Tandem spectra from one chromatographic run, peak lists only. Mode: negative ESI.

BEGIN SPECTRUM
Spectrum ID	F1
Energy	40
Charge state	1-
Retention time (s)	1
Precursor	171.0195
MZ|intensity
62.0382|0.82
62.0897|0.89
92.9942|3.21
102.9988|1.06
104.9942|3.52
115.9189|2.42
127.0754|1.57
130.9935|1.06
136.0244|0.84
142.9912|1.80
150.9999|1.18
171.0191|100.00
END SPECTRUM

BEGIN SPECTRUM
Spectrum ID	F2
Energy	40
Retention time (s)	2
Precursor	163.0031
MZ|intensity
57.0015|16.57
70.0695|31.13
91.0176|27.89
92.9944|90.10
110.1488|18.31
116.9195|100.00
116.9268|32.19
118.9908|97.20
119.0129|21.55
135.0435|29.87
142.9911|46.79
163.0025|91.33
END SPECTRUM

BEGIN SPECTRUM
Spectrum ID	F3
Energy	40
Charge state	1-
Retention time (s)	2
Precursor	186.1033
MZ|intensity
67.0060|2.29
99.9242|7.71
115.9189|6.82
122.1446|2.47
145.0761|2.88
170.0714|20.59
186.1028|100.00
END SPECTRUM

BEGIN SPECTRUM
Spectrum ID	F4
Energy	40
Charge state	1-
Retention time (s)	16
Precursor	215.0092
MZ|intensity
144.0079|12.35
171.0190|2.27
172.0031|1.33
215.0095|100.00
END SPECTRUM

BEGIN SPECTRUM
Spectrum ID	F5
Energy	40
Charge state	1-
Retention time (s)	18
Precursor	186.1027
MZ|intensity
99.9242|8.39
115.9193|6.34
126.9504|2.47
127.8868|2.79
142.8974|4.71
145.0760|3.83
170.0713|18.37
186.1028|100.00
END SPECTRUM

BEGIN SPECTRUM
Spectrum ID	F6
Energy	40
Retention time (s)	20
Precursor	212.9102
MZ|intensity
68.9941|4.26
99.9244|2.59
112.9844|5.94
118.9229|100.00
192.9906|6.54
212.9103|25.49
END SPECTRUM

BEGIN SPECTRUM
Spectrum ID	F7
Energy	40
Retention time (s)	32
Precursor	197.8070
MZ|intensity
160.8412|38.38
162.8381|100.00
197.8074|55.37
END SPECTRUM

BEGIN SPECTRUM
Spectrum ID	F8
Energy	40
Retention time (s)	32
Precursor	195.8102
MZ|intensity
160.8411|100.00
195.8104|40.43
END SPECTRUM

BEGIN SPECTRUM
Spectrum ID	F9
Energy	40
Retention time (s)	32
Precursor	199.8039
MZ|intensity
162.8382|100.00
164.8352|90.87
199.8044|81.25
END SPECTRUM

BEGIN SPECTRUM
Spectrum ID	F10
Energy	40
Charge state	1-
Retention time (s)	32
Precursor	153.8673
MZ|intensity
118.8985|1.10
153.8676|100.00
END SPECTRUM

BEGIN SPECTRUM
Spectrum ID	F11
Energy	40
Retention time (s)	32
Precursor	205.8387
MZ|intensity
77.3286|95.36
96.6003|99.32
107.0309|94.43
157.8618|100.00
190.8327|83.25
END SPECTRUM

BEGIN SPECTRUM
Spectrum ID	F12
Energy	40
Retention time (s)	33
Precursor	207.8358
MZ|intensity
134.9000|87.73
140.0026|100.00
END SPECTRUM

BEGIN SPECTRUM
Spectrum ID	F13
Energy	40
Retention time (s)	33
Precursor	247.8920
MZ|intensity
57.5361|73.24
59.2527|94.04
69.4088|100.00
77.0094|88.72
88.6011|84.47
164.4060|90.43
184.0016|96.53
END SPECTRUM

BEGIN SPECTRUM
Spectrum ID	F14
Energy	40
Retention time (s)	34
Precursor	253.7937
MZ|intensity
60.0490|33.30
69.0825|100.00
85.9405|37.96
137.9463|34.72
197.0883|34.25
210.9029|31.40
END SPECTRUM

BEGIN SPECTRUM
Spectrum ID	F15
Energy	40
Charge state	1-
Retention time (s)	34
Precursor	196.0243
MZ|intensity
79.0173|3.38
107.0124|4.52
109.0280|2.77
125.0231|11.41
135.0076|29.22
153.0181|13.99
181.0008|100.00
196.0245|35.84
END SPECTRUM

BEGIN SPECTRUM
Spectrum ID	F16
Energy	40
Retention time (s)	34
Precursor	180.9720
MZ|intensity
68.9942|10.74
79.0175|6.79
79.9557|7.77
80.9636|18.33
86.9849|6.18
92.9926|4.16
93.0332|4.80
107.0125|6.05
111.9279|4.77
112.9842|100.00
120.9757|8.40
125.0231|13.50
135.0076|22.00
136.9824|5.13
138.9864|5.68
153.0181|7.36
161.0016|3.44
166.0263|27.73
END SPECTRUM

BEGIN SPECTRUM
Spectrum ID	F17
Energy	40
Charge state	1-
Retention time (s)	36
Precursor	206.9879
MZ|intensity
68.9941|2.95
75.0015|9.77
92.9942|7.56
116.9945|3.45
118.9917|24.05
131.0123|27.34
133.0078|12.47
133.0166|52.54
139.0000|19.73
159.0074|30.98
161.0123|100.00
162.8925|7.04
162.9819|33.52
164.8944|12.62
164.9836|7.79
166.9920|4.19
186.9985|3.27
206.9885|9.20
END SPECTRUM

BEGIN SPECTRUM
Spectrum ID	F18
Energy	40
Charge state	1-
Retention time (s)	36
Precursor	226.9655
MZ|intensity
86.9921|4.24
102.9873|35.55
114.9872|2.63
115.9193|2.48
130.9824|100.00
139.1117|2.86
158.9776|79.88
END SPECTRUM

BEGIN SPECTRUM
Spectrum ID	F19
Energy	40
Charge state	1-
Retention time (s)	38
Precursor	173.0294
MZ|intensity
74.9922|6.60
99.9244|21.66
100.9245|3.85
101.0035|5.15
102.9873|35.47
111.0802|11.63
115.0195|7.96
115.9194|15.66
116.9275|10.59
117.0030|4.65
117.0394|68.36
129.0908|19.40
130.9823|9.09
131.0812|5.72
132.9891|3.47
144.9983|6.79
145.0346|100.00
154.9463|13.22
END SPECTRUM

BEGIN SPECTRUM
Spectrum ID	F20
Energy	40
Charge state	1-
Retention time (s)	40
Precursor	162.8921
MZ|intensity
87.9350|0.80
91.0172|0.86
92.9943|3.65
93.0330|0.92
104.9847|3.34
106.9891|1.57
116.9194|3.98
116.9271|1.88
118.9251|6.23
118.9913|2.87
119.0123|1.24
119.0489|1.19
132.9802|1.41
134.9843|2.55
135.0435|1.32
142.9919|2.87
145.8897|2.09
162.8925|100.00
END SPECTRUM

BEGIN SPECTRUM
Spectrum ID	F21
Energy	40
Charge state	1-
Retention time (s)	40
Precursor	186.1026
MZ|intensity
69.9364|3.16
99.9244|38.62
100.9243|8.15
115.9191|5.02
142.8968|7.43
145.0760|6.71
158.8920|14.87
170.0711|22.51
186.1028|100.00
END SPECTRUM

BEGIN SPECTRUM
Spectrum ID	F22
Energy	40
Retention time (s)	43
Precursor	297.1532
MZ|intensity
61.9867|0.91
62.9625|1.17
68.9940|1.62
112.9841|0.97
120.9531|0.92
170.0031|1.03
170.1754|0.88
183.0113|43.38
184.0196|1.10
197.0277|3.91
216.0096|2.69
230.0262|1.20
256.9853|1.13
297.1527|100.00
END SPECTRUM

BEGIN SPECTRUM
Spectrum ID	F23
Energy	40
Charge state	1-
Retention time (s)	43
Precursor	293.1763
MZ|intensity
71.0123|9.54
127.0752|4.74
151.0752|2.64
177.0913|6.01
192.1149|9.28
205.1228|9.55
207.1386|8.87
218.0949|2.56
220.1468|69.29
221.1545|100.00
235.1341|7.12
236.1056|89.45
293.1761|11.34
END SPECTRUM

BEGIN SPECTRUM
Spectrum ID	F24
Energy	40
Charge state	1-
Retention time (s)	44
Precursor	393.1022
MZ|intensity
99.9243|100.00
115.9194|13.93
116.9272|27.73
131.9144|2.38
142.9429|2.19
171.9460|21.79
320.0717|3.64
393.1027|53.27
END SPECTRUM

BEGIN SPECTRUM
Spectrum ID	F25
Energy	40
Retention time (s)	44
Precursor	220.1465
MZ|intensity
98.9478|3.54
99.9240|1.93
118.8983|1.16
148.0518|9.66
177.1272|1.28
201.8659|1.05
205.1229|30.05
215.0273|0.72
215.8457|13.88
216.8454|1.46
220.1467|100.00
END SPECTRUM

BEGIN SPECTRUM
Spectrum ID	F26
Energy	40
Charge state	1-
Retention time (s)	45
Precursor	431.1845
MZ|intensity
56.8919|72.97
148.9642|94.81
184.8392|82.41
261.7604|89.24
264.0810|98.42
321.7310|89.13
431.1898|100.00
END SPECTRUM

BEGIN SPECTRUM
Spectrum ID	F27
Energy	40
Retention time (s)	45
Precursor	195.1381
MZ|intensity
61.9868|7.04
90.9216|3.02
91.9196|5.04
92.9274|14.06
109.0646|4.10
111.0800|2.65
116.9946|2.33
118.9231|6.60
130.9913|29.44
154.9914|2.36
159.8838|5.02
167.1428|6.57
174.9994|3.81
176.8938|7.53
178.8568|5.88
179.1065|2.62
195.1383|100.00
END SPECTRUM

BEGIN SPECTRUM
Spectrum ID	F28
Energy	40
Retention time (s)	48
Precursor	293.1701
MZ|intensity
71.0123|8.63
127.0754|3.34
177.0912|5.76
192.1147|6.88
205.1231|7.19
207.1386|5.44
220.1467|58.01
221.1546|100.00
235.1349|4.00
236.1057|87.70
END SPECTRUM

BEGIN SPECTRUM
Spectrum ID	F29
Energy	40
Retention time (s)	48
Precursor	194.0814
MZ|intensity
61.9866|2.01
90.9221|35.23
91.9299|36.96
92.9273|3.34
93.9455|7.79
99.9245|7.25
107.9249|19.37
108.9325|3.59
109.9405|9.17
118.9230|2.24
119.9249|2.28
130.9910|4.13
149.0589|1.55
149.9356|6.77
177.8592|2.75
194.0816|100.00
END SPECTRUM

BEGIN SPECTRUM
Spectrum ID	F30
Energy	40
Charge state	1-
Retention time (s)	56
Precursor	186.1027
MZ|intensity
61.9866|2.35
92.9940|3.19
99.9243|14.12
100.9244|2.33
111.8931|1.83
115.9191|6.67
116.9941|3.44
127.8882|2.72
142.8972|2.65
145.0762|5.95
158.8922|3.12
170.0715|18.37
186.1028|100.00
END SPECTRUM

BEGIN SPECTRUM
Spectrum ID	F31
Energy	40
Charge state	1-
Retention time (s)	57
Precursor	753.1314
MZ|intensity
99.9244|3.37
115.9194|100.00
116.9270|3.73
158.9744|24.19
320.1810|2.10
676.1302|2.54
END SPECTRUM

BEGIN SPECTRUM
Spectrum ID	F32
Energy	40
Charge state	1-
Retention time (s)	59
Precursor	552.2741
MZ|intensity
59.0122|7.22
78.9575|31.27
140.0109|5.08
168.0424|5.03
196.0381|2.28
224.0690|3.65
229.1964|6.44
241.1010|2.38
242.0441|5.18
242.0807|7.85
249.1872|2.74
283.2432|38.94
327.2334|100.00
397.1818|2.15
END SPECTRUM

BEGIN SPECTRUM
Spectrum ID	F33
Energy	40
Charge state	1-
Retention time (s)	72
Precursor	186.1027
MZ|intensity
99.9244|11.94
101.9229|2.43
115.9195|10.25
116.9946|2.02
125.0958|2.73
142.8969|4.27
145.0760|4.99
146.0584|1.72
158.8922|3.36
170.0715|18.92
186.1029|100.00
END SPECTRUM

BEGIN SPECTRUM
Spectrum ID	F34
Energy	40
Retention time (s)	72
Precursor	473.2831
MZ|intensity
78.9569|0.89
116.9273|0.85
174.9556|1.00
189.1274|1.37
205.1594|20.53
416.7175|1.10
457.2536|12.03
473.2826|100.00
END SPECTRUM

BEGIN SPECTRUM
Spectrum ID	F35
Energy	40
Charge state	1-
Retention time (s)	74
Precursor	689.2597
MZ|intensity
54.9020|11.84
78.9575|50.88
89.9244|15.41
90.9221|45.48
90.9321|77.59
91.9298|100.00
93.9456|20.25
107.9248|16.98
115.9196|17.09
147.9204|16.93
149.9359|91.26
192.9281|19.56
193.9259|51.03
452.1299|14.79
465.5066|15.22
517.1466|16.92
539.2476|20.92
598.0156|15.05
END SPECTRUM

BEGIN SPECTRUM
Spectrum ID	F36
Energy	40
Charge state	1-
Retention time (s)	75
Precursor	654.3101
MZ|intensity
102.9873|6.76
104.9170|2.40
115.9194|100.00
116.9273|3.37
119.8757|2.19
130.9827|14.09
130.9910|2.90
158.9753|39.01
397.8698|2.77
410.0904|2.98
END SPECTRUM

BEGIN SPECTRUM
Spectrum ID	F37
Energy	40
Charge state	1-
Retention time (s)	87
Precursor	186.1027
MZ|intensity
61.9867|1.74
92.9943|2.44
99.9244|12.38
100.9245|3.09
101.9229|3.00
115.9193|7.48
116.9947|3.53
120.8372|1.91
142.8967|4.32
145.0758|4.05
149.1396|1.89
158.8919|3.63
170.0713|16.96
186.1029|100.00
END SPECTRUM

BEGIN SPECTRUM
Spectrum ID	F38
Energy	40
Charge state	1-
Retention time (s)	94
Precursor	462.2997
MZ|intensity
62.9622|2.35
78.9575|100.00
122.0001|2.50
140.0106|26.54
196.0372|25.24
265.2528|12.55
462.2993|92.29
END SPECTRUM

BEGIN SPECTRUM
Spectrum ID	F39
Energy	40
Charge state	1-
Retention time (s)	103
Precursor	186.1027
MZ|intensity
57.9873|1.93
61.9866|2.51
80.9297|1.65
86.0939|1.56
92.9943|3.21
99.9243|12.19
100.9442|1.94
101.9223|1.94
107.8967|2.04
115.9194|9.05
116.9936|1.90
142.8978|2.27
145.0759|4.43
158.8917|4.12
170.0718|16.36
186.1028|100.00
END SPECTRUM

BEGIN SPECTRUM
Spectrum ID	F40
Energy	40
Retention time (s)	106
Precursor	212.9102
MZ|intensity
68.9941|5.00
99.9244|2.11
112.9842|4.08
116.9944|4.69
118.9229|100.00
144.9895|5.59
145.0099|2.07
164.9953|3.81
172.9855|2.86
173.0014|2.72
192.9901|8.95
212.9106|24.04
END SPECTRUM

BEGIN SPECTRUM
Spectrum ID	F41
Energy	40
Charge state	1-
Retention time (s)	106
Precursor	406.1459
MZ|intensity
99.9243|100.00
115.9195|20.51
116.9275|32.10
148.1035|5.95
277.2175|10.14
376.1373|16.30
406.1518|8.44
END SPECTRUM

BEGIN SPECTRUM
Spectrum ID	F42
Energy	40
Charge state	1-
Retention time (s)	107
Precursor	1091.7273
MZ|intensity
78.9576|12.17
224.0696|6.26
283.2639|74.80
471.0697|2.02
508.3408|100.00
568.3662|7.95
885.4722|2.27
END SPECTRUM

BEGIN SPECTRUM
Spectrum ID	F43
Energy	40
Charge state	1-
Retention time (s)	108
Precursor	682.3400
MZ|intensity
99.9240|4.02
115.9194|100.00
130.9825|6.04
158.9746|36.33
270.1920|2.58
349.2254|2.88
END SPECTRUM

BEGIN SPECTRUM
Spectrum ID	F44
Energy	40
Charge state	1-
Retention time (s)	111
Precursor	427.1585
MZ|intensity
99.9243|89.55
115.9194|100.00
116.9272|48.17
131.9142|3.09
409.1510|3.57
423.1291|3.78
427.1592|23.13
END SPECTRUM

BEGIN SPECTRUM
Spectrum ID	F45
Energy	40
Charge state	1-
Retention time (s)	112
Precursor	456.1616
MZ|intensity
69.0222|6.90
99.9243|100.00
115.9194|28.00
116.9269|15.72
131.9149|3.36
158.9757|2.84
229.9607|2.66
239.1972|2.70
376.1557|2.75
395.2444|2.47
426.1478|3.07
END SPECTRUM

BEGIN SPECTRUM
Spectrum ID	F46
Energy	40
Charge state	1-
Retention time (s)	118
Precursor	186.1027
MZ|intensity
61.9870|1.55
64.9105|1.53
70.0720|2.42
74.0242|1.73
92.9943|2.91
95.1057|1.69
97.9297|1.61
99.9243|3.59
100.9245|2.52
115.9195|11.10
116.9942|3.85
127.8884|3.45
142.8979|1.74
145.0756|5.80
158.8916|2.21
161.1328|1.97
170.0715|18.82
186.1029|100.00
END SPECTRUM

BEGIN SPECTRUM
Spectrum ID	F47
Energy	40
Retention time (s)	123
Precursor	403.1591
MZ|intensity
99.9243|100.00
115.9193|51.37
116.9272|62.60
131.9142|2.51
253.0170|3.04
385.1487|2.93
403.1596|27.76
END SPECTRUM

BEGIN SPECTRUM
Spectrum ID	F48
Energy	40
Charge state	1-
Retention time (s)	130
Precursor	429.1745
MZ|intensity
99.9243|100.00
115.9193|39.79
116.9271|65.48
118.1189|2.16
158.1941|2.56
161.1147|2.26
182.8659|2.42
294.0558|2.91
389.1343|2.56
391.1767|2.68
425.1437|5.68
429.1745|29.59
END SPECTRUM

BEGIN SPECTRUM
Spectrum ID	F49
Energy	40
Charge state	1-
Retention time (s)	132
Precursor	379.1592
MZ|intensity
99.9243|69.82
115.9193|42.46
116.9272|100.00
131.9142|2.20
375.1284|2.52
379.1595|69.04
END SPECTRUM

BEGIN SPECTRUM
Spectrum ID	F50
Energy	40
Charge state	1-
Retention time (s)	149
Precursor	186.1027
MZ|intensity
50.9512|2.13
61.9868|2.04
70.0696|2.04
99.9242|9.72
100.9444|2.09
115.9192|10.71
142.8970|4.51
145.0759|5.87
147.0051|2.52
158.8919|5.26
170.0714|19.34
186.1028|100.00
END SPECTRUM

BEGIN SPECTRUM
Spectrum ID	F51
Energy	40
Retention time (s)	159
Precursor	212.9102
MZ|intensity
68.9941|3.14
112.9840|2.69
116.9944|2.23
118.9229|100.00
164.9957|2.25
192.9903|6.26
212.9108|25.39
END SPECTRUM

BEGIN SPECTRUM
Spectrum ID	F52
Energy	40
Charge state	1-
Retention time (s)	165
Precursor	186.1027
MZ|intensity
70.0677|1.88
76.9375|2.05
99.9243|9.17
115.9193|10.25
127.8882|1.84
142.8972|2.53
145.0758|5.09
158.8917|2.43
170.0714|22.86
186.1028|100.00
END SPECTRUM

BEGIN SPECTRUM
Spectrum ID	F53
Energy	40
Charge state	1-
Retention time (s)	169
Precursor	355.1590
MZ|intensity
99.9243|51.12
115.9193|30.83
116.9272|100.00
190.9913|3.47
210.9985|2.29
231.0056|2.07
343.1581|2.69
355.1593|86.23
END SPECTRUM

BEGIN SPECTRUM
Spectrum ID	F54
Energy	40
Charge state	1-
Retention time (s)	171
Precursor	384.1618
MZ|intensity
68.9534|3.81
68.9565|3.92
78.8886|2.90
99.9243|100.00
115.9193|62.26
116.9271|61.91
129.1396|2.80
131.9150|5.34
164.9411|3.85
255.2338|25.42
278.3002|3.79
354.1522|6.20
355.1597|5.96
358.1816|15.23
361.9217|3.81
384.1616|9.38
END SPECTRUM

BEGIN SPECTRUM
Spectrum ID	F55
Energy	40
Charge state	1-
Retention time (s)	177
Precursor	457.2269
MZ|intensity
99.9243|6.12
115.9193|100.00
116.9272|6.23
172.9538|6.16
457.2268|6.17
END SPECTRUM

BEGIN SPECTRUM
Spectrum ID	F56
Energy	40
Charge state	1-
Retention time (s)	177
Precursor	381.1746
MZ|intensity
99.9243|58.11
115.9193|36.72
116.9271|100.00
381.1751|72.36
END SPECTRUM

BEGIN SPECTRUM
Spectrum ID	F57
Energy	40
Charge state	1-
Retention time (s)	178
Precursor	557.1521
MZ|intensity
69.0292|2.46
99.9243|53.22
116.9274|4.24
199.8509|5.64
200.8583|100.00
END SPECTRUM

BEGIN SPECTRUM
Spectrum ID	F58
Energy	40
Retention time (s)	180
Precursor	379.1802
MZ|intensity
64.9437|3.35
97.9299|61.72
113.9250|35.30
114.9327|100.00
200.1924|2.92
250.9952|3.75
295.3152|3.69
318.9811|5.31
334.3694|3.29
339.0101|3.04
358.9963|5.16
367.1815|4.90
379.1808|97.27
END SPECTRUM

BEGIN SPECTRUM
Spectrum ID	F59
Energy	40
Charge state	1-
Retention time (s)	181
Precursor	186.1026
MZ|intensity
53.0358|2.25
57.9358|2.47
61.9867|4.96
68.8954|2.17
70.0719|3.12
92.9943|4.28
99.9238|2.87
111.8932|4.52
115.9193|34.01
116.9945|4.99
127.8880|9.05
142.8973|4.63
145.0756|4.33
158.8918|3.41
170.0714|22.35
186.1028|100.00
END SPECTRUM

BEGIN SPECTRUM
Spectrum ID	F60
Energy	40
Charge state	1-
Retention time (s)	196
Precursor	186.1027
MZ|intensity
60.8902|1.83
69.0088|2.17
99.9242|9.89
115.9193|12.90
116.9944|2.31
142.8973|3.35
145.0762|4.65
158.8917|3.60
161.8127|1.81
170.0714|15.33
186.1028|100.00
END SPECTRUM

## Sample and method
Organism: Mus musculus
Instrument: Thermo Q Exactive Plus Orbitrap
Time: 2 weeks post-surgery
Material: heart
Method: negative ion mode, reversed phase C18
Treatment: sham surgery (control)
Genotype: Fgf21 floxed control (wild type)
Title: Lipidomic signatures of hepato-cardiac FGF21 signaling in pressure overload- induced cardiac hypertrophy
